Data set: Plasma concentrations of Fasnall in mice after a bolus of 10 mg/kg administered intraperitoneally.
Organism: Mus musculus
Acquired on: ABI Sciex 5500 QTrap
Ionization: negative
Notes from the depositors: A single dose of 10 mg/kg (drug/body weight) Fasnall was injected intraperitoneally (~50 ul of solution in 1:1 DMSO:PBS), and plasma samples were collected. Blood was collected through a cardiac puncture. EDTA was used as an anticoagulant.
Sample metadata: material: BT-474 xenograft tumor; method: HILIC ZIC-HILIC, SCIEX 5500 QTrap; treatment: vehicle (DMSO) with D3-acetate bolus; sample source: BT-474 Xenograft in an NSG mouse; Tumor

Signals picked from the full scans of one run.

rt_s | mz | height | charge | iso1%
73 | 78.960 | 3.5e2 | - | -
80 | 253.217 | 8.1e4 | - | -
80 | 227.202 | 4.1e4 | - | -
81 | 255.230 | 4.2e5 | - | -
84 | 269.249 | 1.8e4 | - | -
88 | 143.108 | 2.0e5 | - | -
93 | 78.960 | 3.5e2 | - | -
149 | 143.108 | 1.2e4 | - | -
152 | 227.202 | 2.3e3 | - | -
168 | 78.960 | 2.9e2 | - | -
172 | 88.052 | 1.4e5 | - | -
174 | 87.009 | 1.4e7 | - | -
174 | 71.014 | 3.7e5 | - | -
174 | 73.030 | 1.8e5 | - | -
180 | 59.015 | 5.9e4 | - | -
182 | 62.033 | 3.8e6 | - | -
186 | 59.014 | 4.6e5 | - | -
206 | 44.998 | 1.1e6 | - | -
226 | 147.045 | 1.2e5 | - | -
234 | 78.960 | 4.0e2 | - | -
253 | 71.014 | 8.9e2 | - | -
260 | 78.960 | 1.4e3 | - | -
263 | 78.960 | 1.8e3 | - | -
297 | 78.960 | 1.3e2 | - | -
322 | 78.960 | 8.2e2 | - | -
324 | 120.012 | 4.0e3 | - | -
326 | 78.960 | 5.9e2 | - | -
331 | 99.009 | 7.5e2 | - | -
341 | 73.033 | 5.4e3 | - | -
344 | 78.960 | 3.5e2 | - | -
349 | 78.960 | 5.3e2 | - | -
373 | 128.035 | 9.3e3 | - | -
376 | 102.056 | 4.7e4 | - | -
382 | 79.957 | 1.6e6 | - | -
391 | 115.004 | 8.7e3 | - | -
393 | 88.040 | 2.6e4 | - | -
395 | 78.960 | 5.3e2 | - | -
399 | 73.033 | 4.2e5 | - | -
399 | 99.009 | 5.4e4 | - | -
402 | 120.012 | 1.8e4 | - | -
420 | 78.960 | 6.5e2 | - | -
429 | 120.012 | 4.5e4 | - | -
431 | 74.007 | 1.4e4 | - | -
433 | 120.012 | 3.2e4 | - | -
437 | 115.004 | 1.0e6 | - | -
439 | 71.014 | 3.1e5 | - | -
447 | 71.014 | 1.6e5 | - | -
447 | 87.009 | 1.6e3 | - | -
469 | 111.009 | 2.5e4 | - | -
469 | 173.009 | 2.6e3 | - | -
494 | 99.009 | 1.2e3 | - | -
515 | 71.014 | 6.5e3 | - | -
528 | 111.009 | 1.1e6 | - | -
539 | 173.009 | 2.6e5 | - | -
